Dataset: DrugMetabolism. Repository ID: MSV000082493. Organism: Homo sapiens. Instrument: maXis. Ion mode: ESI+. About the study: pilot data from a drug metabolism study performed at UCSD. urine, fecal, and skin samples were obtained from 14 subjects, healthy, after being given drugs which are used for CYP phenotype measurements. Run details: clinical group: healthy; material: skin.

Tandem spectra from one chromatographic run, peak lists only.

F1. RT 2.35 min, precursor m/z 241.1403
97.095/7;
99.041/5;
111.114/5;
123.078/7;
125.095/7;
127.037/5;
132.953/5;
137.094/4;
147.116/6;
153.042/4;
165.055/3;
165.081/4;
166.034/3;
172.989/5;
176.036/6;
186.974/4;
194.061/4;
195.050/6;
196.117/5;
197.057/7;
205.128/10;
207.146/7;
222.112/5;
235.025/7;
241.141/100

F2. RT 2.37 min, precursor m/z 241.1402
83.042/4;
86.091/3;
105.029/4;
116.070/5;
121.097/3;
126.052/24;
127.059/4;
135.079/8;
141.086/3;
158.089/4;
160.992/5;
161.064/5;
166.067/7;
166.095/4;
167.066/3;
168.178/5;
177.088/4;
179.140/7;
180.138/5;
191.110/5;
194.123/4;
196.074/3;
217.058/5;
217.084/5;
223.101/11;
229.096/5;
241.141/100

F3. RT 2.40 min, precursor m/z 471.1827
90.095/5;
179.104/3;
181.048/8;
203.050/3;
209.077/4;
243.085/3;
259.124/3;
265.152/3;
268.055/3;
277.088/3;
282.141/7;
283.109/6;
283.152/34;
284.146/9;
285.030/3;
288.161/3;
304.093/3;
315.055/3;
343.098/3;
376.133/3;
401.200/3;
427.191/4;
468.156/4;
468.226/4;
469.130/6;
469.163/4;
469.206/4;
471.185/100

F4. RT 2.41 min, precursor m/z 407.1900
107.078/4;
133.082/4;
137.053/4;
151.033/5;
167.063/4;
181.050/5;
209.078/13;
209.115/4;
213.081/4;
224.098/5;
232.076/4;
233.114/4;
235.098/4;
238.147/5;
244.149/4;
245.136/4;
249.110/12;
298.104/4;
299.069/4;
310.150/5;
333.107/6;
335.147/5;
347.110/4;
374.197/5;
389.127/4;
390.164/4;
405.206/7;
407.192/100

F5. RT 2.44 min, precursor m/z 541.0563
147.043/13;
151.037/20;
156.003/32;
181.045/31;
182.048/15;
198.109/12;
237.073/11;
239.069/13;
239.092/13;
249.110/28;
267.169/14;
269.135/35;
271.032/100;
271.109/21;
272.031/28;
281.136/51;
283.151/96;
307.113/26;
329.084/19;
337.099/22;
339.014/13;
347.141/11;
399.130/11;
434.144/11;
479.230/15;
481.157/16;
538.228/12;
539.255/18

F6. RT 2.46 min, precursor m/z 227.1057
120.080/4;
125.093/4;
138.061/6;
147.078/4;
154.054/5;
155.103/3;
157.132/3;
161.063/7;
163.114/4;
165.087/3;
169.121/5;
174.070/5;
181.131/3;
183.075/4;
183.098/6;
185.951/7;
187.114/3;
189.040/3;
190.132/4;
200.997/4;
205.090/11;
209.151/3;
210.194/6;
217.041/3;
218.017/4;
223.004/3;
225.056/4;
227.102/100

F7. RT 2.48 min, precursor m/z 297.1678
124.077/4;
135.034/5;
139.083/4;
143.086/5;
151.074/5;
154.053/5;
167.070/6;
172.134/4;
178.106/5;
190.124/4;
193.137/6;
200.162/5;
209.077/7;
209.109/4;
210.014/4;
216.121/5;
221.136/4;
225.161/5;
237.085/4;
272.081/8;
273.064/9;
277.091/8;
279.168/6;
282.143/4;
295.107/4;
295.145/8;
295.198/8;
297.166/100

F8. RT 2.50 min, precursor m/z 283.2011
89.019/13;
99.040/9;
103.021/9;
121.031/10;
127.070/9;
132.978/9;
141.096/9;
152.073/14;
157.083/12;
168.114/12;
187.097/9;
189.089/9;
193.126/25;
194.100/10;
195.082/12;
205.121/13;
210.993/9;
211.079/9;
211.143/100;
217.068/9;
225.102/11;
247.132/10;
248.101/12;
265.141/51;
266.148/23;
267.076/12;
281.133/27;
283.203/62

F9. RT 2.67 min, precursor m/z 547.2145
124.038/5;
155.071/4;
207.064/5;
227.127/4;
233.085/5;
235.738/5;
239.123/5;
249.114/4;
273.104/5;
283.147/8;
288.992/5;
305.138/6;
307.152/10;
317.138/4;
321.058/4;
321.163/5;
323.144/7;
337.107/61;
337.152/5;
338.104/13;
389.119/5;
409.653/4;
432.851/4;
489.127/4;
503.251/5;
541.729/5;
545.189/7;
547.219/100

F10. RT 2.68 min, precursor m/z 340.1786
89.056/2;
102.064/2;
121.096/2;
123.035/2;
124.031/2;
133.077/2;
163.076/8;
177.050/2;
177.101/2;
181.044/2;
209.064/2;
219.133/2;
232.126/2;
239.148/3;
240.085/2;
241.125/2;
263.151/2;
267.158/3;
268.079/2;
301.111/2;
307.173/2;
321.186/3;
328.100/2;
337.100/2;
338.106/25;
338.169/4;
338.200/4;
340.177/100

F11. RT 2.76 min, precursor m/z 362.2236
87.035/15;
89.055/100;
102.064/15;
105.030/13;
107.055/16;
111.070/32;
124.078/36;
133.084/62;
143.081/16;
146.090/41;
147.084/19;
163.074/46;
164.069/22;
167.065/17;
169.088/14;
177.110/64;
199.135/20;
204.102/16;
207.066/14;
232.079/21;
259.104/21;
281.175/14;
291.199/23;
298.081/19;
302.159/14;
308.137/16;
316.194/18;
360.196/15

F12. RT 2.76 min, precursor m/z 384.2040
99.041/2;
122.074/2;
128.067/2;
149.095/5;
188.106/4;
223.097/4;
225.112/3;
247.050/2;
249.147/2;
257.095/2;
266.055/2;
267.120/4;
293.044/2;
295.086/2;
303.071/2;
304.171/2;
309.116/3;
310.087/3;
313.213/3;
319.177/2;
327.133/3;
347.114/3;
364.766/2;
373.207/3;
381.687/4;
382.183/4;
382.271/6;
384.204/100

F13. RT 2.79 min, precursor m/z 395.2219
89.054/23;
124.079/7;
133.082/19;
144.078/12;
151.027/5;
166.088/18;
171.095/6;
177.112/8;
188.103/8;
210.119/11;
211.092/100;
212.144/5;
229.106/5;
245.079/5;
247.106/7;
248.150/5;
263.093/5;
295.063/5;
302.116/6;
304.092/6;
337.161/6;
341.088/5;
345.690/6;
362.149/5;
377.244/6;
381.072/6;
393.189/23;
393.241/12

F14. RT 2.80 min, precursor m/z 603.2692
209.049/1;
227.060/4;
245.069/6;
246.077/1;
263.081/13;
264.086/2;
415.164/100;
416.168/23;
417.165/5;
419.156/1;
433.176/4

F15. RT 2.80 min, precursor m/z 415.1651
89.055/20;
133.063/4;
133.084/17;
144.072/11;
151.033/6;
161.055/6;
166.084/8;
167.076/7;
177.112/22;
181.122/5;
188.101/6;
221.141/5;
227.057/24;
227.130/6;
228.070/5;
242.049/4;
245.070/35;
263.081/90;
264.085/9;
265.082/8;
281.094/6;
286.094/5;
291.110/5;
338.121/6;
370.180/4;
371.128/4;
413.215/15;
415.164/100

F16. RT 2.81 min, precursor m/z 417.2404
89.055/41;
133.083/55;
143.100/18;
144.074/27;
146.091/12;
155.097/17;
166.088/63;
167.064/19;
177.112/38;
188.100/32;
209.049/14;
209.079/18;
210.114/29;
219.100/12;
232.128/14;
233.080/24;
245.045/12;
245.070/72;
263.079/100;
276.177/12;
282.086/13;
319.176/14;
323.122/12;
383.154/14;
399.174/12;
401.156/27;
415.105/16;
415.165/100

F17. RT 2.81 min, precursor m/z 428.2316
123.043/3;
136.918/2;
144.068/2;
149.053/2;
165.087/2;
169.080/2;
177.110/3;
181.087/3;
188.097/4;
195.135/2;
208.087/2;
232.067/5;
235.095/3;
238.116/3;
251.132/2;
254.140/2;
261.041/4;
263.080/3;
285.064/2;
322.190/2;
347.149/2;
408.188/3;
425.209/4;
425.724/8;
426.177/3;
426.229/7;
426.726/2;
428.229/100

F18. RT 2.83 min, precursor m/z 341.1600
97.062/5;
105.036/6;
110.063/5;
153.052/11;
163.073/11;
167.073/6;
169.048/100;
169.116/5;
170.053/91;
171.058/15;
181.048/10;
190.126/5;
227.173/6;
239.111/5;
245.113/8;
263.135/10;
267.329/6;
276.729/5;
282.171/6;
287.128/7;
291.124/11;
295.102/5;
295.122/5;
305.146/6;
339.125/11;
339.185/27;
339.219/11;
341.158/31

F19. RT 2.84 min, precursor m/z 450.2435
90.057/3;
100.107/3;
133.080/4;
177.107/4;
181.046/8;
185.045/3;
208.098/3;
239.026/3;
245.140/3;
247.091/4;
249.108/5;
254.139/4;
261.118/3;
263.140/4;
272.089/4;
275.108/3;
320.179/3;
329.136/3;
353.219/3;
362.108/3;
416.251/8;
417.237/3;
436.265/3;
439.255/4;
447.232/4;
447.746/9;
448.731/3;
450.247/100

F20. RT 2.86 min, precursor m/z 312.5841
83.023/4;
85.059/4;
95.065/4;
99.076/9;
113.054/4;
127.039/5;
133.094/6;
149.057/100;
153.088/4;
155.067/4;
170.945/4;
171.072/4;
181.051/4;
185.105/7;
187.109/5;
199.075/4;
202.164/4;
209.120/11;
211.071/10;
211.094/4;
223.079/4;
225.091/6;
237.089/6;
241.160/7;
251.104/5;
261.134/7;
279.140/10;
302.011/4

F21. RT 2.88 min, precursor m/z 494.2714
89.054/5;
133.081/6;
144.074/4;
151.032/9;
169.048/6;
177.111/3;
185.079/5;
188.106/2;
233.079/2;
249.105/2;
250.062/2;
254.144/6;
275.090/2;
276.159/2;
279.132/2;
291.076/2;
295.077/2;
297.149/3;
313.092/3;
381.221/2;
483.278/5;
483.783/5;
484.281/2;
491.261/8;
491.764/6;
492.144/4;
492.264/5;
494.270/100

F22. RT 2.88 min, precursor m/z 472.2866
87.038/13;
89.054/100;
102.064/12;
133.081/70;
155.098/17;
168.070/10;
177.108/40;
179.122/10;
195.093/10;
199.124/17;
221.142/10;
233.067/13;
261.120/12;
263.130/16;
330.103/10;
343.116/13;
353.118/14;
359.134/11;
371.021/10;
410.985/10;
414.779/12;
418.133/10;
431.463/10;
451.222/10;
452.244/13;
469.251/14;
469.278/18;
470.239/17

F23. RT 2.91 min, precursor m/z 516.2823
107.082/2;
123.105/2;
135.116/2;
146.050/2;
146.091/2;
184.106/2;
188.105/3;
210.112/4;
211.171/5;
232.129/2;
233.075/8;
269.080/2;
303.116/2;
307.167/4;
309.131/3;
309.164/2;
349.180/3;
378.084/2;
421.157/3;
421.235/2;
436.031/4;
505.792/8;
506.822/2;
513.279/6;
513.785/5;
514.276/8;
514.778/2;
516.284/100

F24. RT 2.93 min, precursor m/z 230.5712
89.058/2;
105.029/100;
106.032/7;
121.099/1;
127.122/1;
137.094/1;
145.013/8;
149.058/32;
150.062/16;
160.054/2;
160.988/11;
163.024/18;
164.035/1;
167.103/2;
178.999/27;
181.036/19;
185.123/1;
197.011/41;
198.010/2;
201.004/2;
207.052/12;
212.097/6;
215.020/40;
216.024/2;
217.062/3;
225.063/12;
226.064/6;
227.070/2

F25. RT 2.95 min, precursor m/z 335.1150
105.030/5;
135.112/2;
145.014/3;
149.061/6;
150.060/2;
160.984/4;
171.052/2;
174.115/2;
181.043/2;
184.118/2;
197.013/5;
202.092/3;
225.068/4;
230.070/100;
231.072/8;
254.154/2;
267.055/8;
268.055/3;
285.062/15;
289.184/4;
296.057/2;
310.076/2;
312.726/3;
313.057/2;
313.088/2;
325.187/2;
333.115/2;
333.170/8

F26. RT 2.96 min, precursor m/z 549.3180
133.083/3;
144.074/2;
166.090/2;
177.113/2;
188.104/2;
210.091/1;
233.077/13;
234.082/1;
254.138/1;
279.125/2;
295.188/1;
337.105/100;
337.171/3;
338.108/20;
338.153/1;
339.108/2;
421.168/1;
470.335/1;
471.192/1;
479.258/1;
547.141/1;
547.260/1;
547.326/1

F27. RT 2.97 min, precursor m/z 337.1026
99.043/1;
141.099/1;
181.049/1;
201.243/1;
222.082/1;
238.109/1;
279.123/1;
289.095/1;
291.106/1;
296.105/1;
335.138/1;
335.183/16;
337.104/100

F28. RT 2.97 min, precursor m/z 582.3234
89.054/6;
142.065/5;
167.108/4;
188.100/6;
190.069/4;
232.128/4;
236.051/4;
265.140/7;
267.159/5;
269.037/7;
323.162/4;
337.105/8;
337.162/4;
351.197/6;
370.151/4;
421.091/4;
443.160/5;
532.170/4;
571.831/6;
579.164/5;
579.310/9;
579.338/8;
579.834/4;
580.271/5;
580.312/5;
580.351/7;
580.818/8;
582.322/100

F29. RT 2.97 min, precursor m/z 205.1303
141.090/6;
155.107/6;
160.058/8;
162.991/6;
163.027/12;
165.140/5;
174.077/6;
178.122/20;
184.093/13;
193.049/6;
194.980/7;
202.085/6;
205.127/100

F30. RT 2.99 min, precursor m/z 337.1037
82.069/1;
90.048/1;
105.023/1;
153.088/1;
156.074/1;
167.071/1;
170.815/1;
181.046/1;
195.045/1;
198.053/1;
201.092/1;
203.062/1;
219.090/1;
237.163/1;
239.056/1;
247.082/1;
248.166/1;
253.094/1;
261.076/1;
275.107/1;
276.204/1;
285.064/2;
299.156/1;
302.157/1;
317.138/1;
321.168/1;
335.184/23;
337.105/100

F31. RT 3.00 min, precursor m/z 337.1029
95.045/1;
131.074/1;
152.949/1;
153.092/1;
161.998/1;
177.004/1;
178.081/2;
181.047/2;
189.125/1;
198.034/1;
205.117/1;
226.118/1;
235.096/1;
237.148/1;
238.095/1;
247.138/1;
257.110/1;
260.153/1;
263.158/1;
269.085/1;
275.089/1;
279.044/1;
294.005/1;
319.190/1;
322.190/1;
335.134/2;
335.183/24;
337.105/100

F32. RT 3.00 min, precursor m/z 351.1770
94.068/5;
139.075/10;
150.098/5;
151.112/5;
159.111/11;
179.095/4;
231.092/4;
233.044/6;
233.075/5;
235.092/37;
242.085/4;
247.056/5;
269.086/5;
274.154/5;
277.106/8;
284.100/6;
293.142/6;
294.138/8;
298.189/5;
307.093/6;
311.093/4;
315.123/5;
321.107/5;
323.189/8;
325.124/5;
349.158/23;
349.197/36;
351.179/100

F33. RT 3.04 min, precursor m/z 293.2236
117.065/6;
121.063/8;
133.099/6;
137.086/6;
143.092/7;
145.099/12;
146.070/7;
149.058/7;
163.125/6;
165.127/7;
173.135/7;
179.006/7;
179.098/6;
189.096/7;
193.127/15;
194.132/6;
211.145/14;
212.148/7;
236.053/6;
257.154/6;
274.093/8;
274.145/6;
275.057/7;
275.161/11;
275.200/9;
277.095/7;
291.153/8;
293.222/100

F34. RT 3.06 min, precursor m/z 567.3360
161.057/6;
209.159/5;
212.132/5;
225.148/5;
245.142/6;
251.123/9;
267.148/6;
295.148/7;
301.117/6;
331.153/6;
337.106/24;
338.111/18;
349.163/5;
359.256/6;
365.143/5;
408.121/6;
408.157/8;
425.133/5;
460.265/5;
467.180/5;
488.144/5;
492.320/7;
517.238/6;
547.291/5;
549.314/5;
564.236/8;
565.289/19;
567.333/100

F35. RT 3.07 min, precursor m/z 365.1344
109.061/2;
147.041/3;
167.065/3;
169.039/2;
176.073/3;
183.058/2;
195.065/2;
196.066/2;
200.069/2;
206.086/4;
215.060/3;
220.140/3;
232.070/3;
233.079/4;
243.097/3;
267.050/2;
267.133/4;
305.077/3;
305.159/3;
307.148/3;
332.146/22;
333.156/4;
345.171/3;
352.032/3;
363.068/2;
363.176/9;
363.205/7;
365.138/100

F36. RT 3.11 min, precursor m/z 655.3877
119.083/6;
125.061/5;
173.056/5;
181.048/6;
195.103/5;
244.081/6;
249.157/5;
263.162/6;
277.167/6;
279.173/6;
290.162/7;
303.195/8;
304.095/6;
324.144/5;
325.202/7;
337.104/81;
337.215/6;
338.106/85;
339.115/6;
343.109/6;
415.139/7;
439.181/5;
441.282/7;
531.729/7;
652.291/5;
653.296/6;
653.344/7;
655.388/100

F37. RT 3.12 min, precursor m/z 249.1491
95.044/45;
107.040/68;
132.039/63;
161.990/42;
173.135/71;
174.012/45;
174.088/84;
179.003/50;
189.071/55;
193.097/76;
197.001/50;
206.931/71;
215.041/76;
220.098/45;
227.090/82;
227.116/100;
233.112/79

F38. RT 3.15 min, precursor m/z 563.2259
166.090/5;
183.061/4;
194.976/5;
216.137/4;
221.116/5;
241.074/4;
249.115/12;
249.143/15;
261.097/6;
291.114/5;
316.131/5;
332.160/4;
337.106/100;
337.200/8;
338.110/24;
365.144/4;
369.151/5;
379.105/5;
446.684/5;
450.257/5;
467.195/5;
512.281/5;
542.048/6;
543.294/6;
560.259/6;
561.180/12;
561.244/5;
561.309/6

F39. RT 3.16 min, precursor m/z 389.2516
115.041/7;
147.051/7;
153.051/6;
156.106/5;
167.072/7;
193.125/7;
196.095/6;
215.028/6;
218.077/5;
224.128/8;
230.110/6;
235.091/5;
238.998/5;
249.100/5;
251.152/6;
273.116/5;
277.103/5;
316.154/6;
319.135/5;
327.290/6;
331.127/8;
331.163/5;
355.169/6;
369.265/6;
371.162/7;
387.179/5;
387.255/9;
389.249/100

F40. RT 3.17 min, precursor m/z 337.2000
97.052/4;
124.036/3;
151.041/5;
153.016/4;
161.068/4;
195.113/4;
199.147/4;
205.118/3;
221.026/4;
238.145/3;
253.177/3;
265.139/8;
290.102/5;
335.149/15;
335.185/36;
335.220/10;
337.197/100

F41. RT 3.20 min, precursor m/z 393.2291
83.081/16;
89.053/10;
133.090/9;
139.075/15;
157.034/8;
195.017/11;
211.134/24;
225.116/10;
227.125/16;
231.120/26;
235.090/23;
246.777/14;
247.079/12;
248.097/12;
263.089/9;
283.099/12;
293.136/9;
296.266/12;
329.678/10;
335.141/9;
349.182/9;
355.222/15;
356.213/13;
373.224/24;
376.234/10;
376.283/11;
386.102/10;
391.210/100

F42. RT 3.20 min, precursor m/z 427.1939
95.077/6;
125.065/7;
131.045/7;
143.102/7;
165.120/12;
166.078/6;
173.092/9;
177.106/6;
215.052/7;
225.135/7;
229.096/8;
250.115/7;
273.167/7;
316.098/10;
317.131/10;
332.215/10;
347.108/7;
348.666/10;
351.210/12;
366.137/7;
369.182/10;
373.235/9;
395.229/9;
400.057/8;
424.245/13;
425.215/55;
425.247/28;
427.197/100

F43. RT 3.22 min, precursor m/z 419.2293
85.022/30;
99.040/5;
103.034/34;
109.023/7;
123.039/4;
125.092/4;
127.036/100;
128.040/8;
145.044/21;
161.061/4;
163.060/5;
187.056/5;
191.109/4;
195.100/4;
197.144/4;
247.093/3;
249.115/7;
271.079/16;
289.093/6;
299.187/4;
303.165/3;
318.113/3;
344.181/3;
349.027/4;
401.229/4;
403.158/3;
417.157/8;
417.220/15

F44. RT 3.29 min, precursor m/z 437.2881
109.018/8;
151.111/9;
173.123/8;
181.120/8;
193.080/7;
193.141/10;
209.122/12;
237.105/7;
251.141/9;
252.095/8;
265.140/19;
286.141/11;
291.123/9;
306.242/7;
308.141/8;
319.160/13;
319.207/12;
334.982/10;
361.193/8;
377.222/10;
381.181/9;
401.173/8;
420.300/8;
429.205/8;
435.236/84;
435.267/100;
435.430/9;
437.289/79

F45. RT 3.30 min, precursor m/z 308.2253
109.059/2;
124.115/2;
128.114/2;
133.065/2;
151.121/2;
153.075/2;
163.121/3;
165.021/2;
168.070/9;
173.089/4;
179.064/2;
181.010/2;
186.225/3;
201.090/2;
205.118/2;
213.095/3;
220.130/3;
223.097/5;
234.107/2;
237.125/3;
238.096/3;
246.188/2;
273.195/3;
277.123/6;
291.158/4;
306.168/2;
306.208/2;
308.226/100

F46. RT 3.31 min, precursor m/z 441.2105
84.079/3;
123.039/3;
124.034/3;
125.086/4;
135.077/6;
143.102/3;
163.068/3;
165.089/6;
179.114/3;
199.060/3;
211.093/9;
223.110/5;
226.116/4;
263.161/3;
275.119/5;
285.109/3;
334.163/4;
345.165/3;
361.264/3;
366.184/3;
369.162/3;
370.149/3;
423.239/4;
423.278/4;
438.288/4;
439.226/11;
439.272/9;
441.207/100

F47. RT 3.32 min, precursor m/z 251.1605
119.086/6;
134.085/8;
137.095/7;
155.016/7;
167.069/6;
180.140/6;
191.067/9;
197.118/7;
205.088/9;
213.097/9;
215.006/7;
222.089/7;
232.177/6;
233.186/6;
238.088/8;
241.115/10;
247.082/5;
251.163/100

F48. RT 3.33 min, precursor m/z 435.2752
109.064/4;
163.071/4;
167.066/4;
171.079/3;
173.097/3;
173.128/3;
191.040/3;
192.141/3;
197.015/3;
197.149/3;
201.027/3;
212.150/3;
225.098/3;
242.106/3;
304.165/4;
307.736/3;
331.155/3;
338.076/3;
340.244/4;
355.204/3;
383.159/3;
383.213/5;
401.216/4;
403.257/4;
417.255/4;
433.219/22;
433.255/16;
435.270/100

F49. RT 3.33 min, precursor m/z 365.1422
123.074/28;
124.080/24;
134.093/29;
166.132/29;
194.113/23;
215.107/27;
220.062/23;
220.103/25;
232.101/24;
233.068/24;
243.103/43;
244.116/29;
265.137/28;
273.112/36;
281.992/28;
301.140/25;
305.169/37;
307.159/41;
327.825/33;
328.240/27;
330.855/28;
341.089/39;
346.149/29;
347.239/44;
349.196/49;
363.176/100;
363.211/78;
363.270/27

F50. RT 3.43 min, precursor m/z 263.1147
105.031/1;
261.109/100;
263.116/23

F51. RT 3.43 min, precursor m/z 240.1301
99.074/1;
105.029/25;
106.033/2;
117.088/11;
123.041/2;
163.073/100;
164.077/9
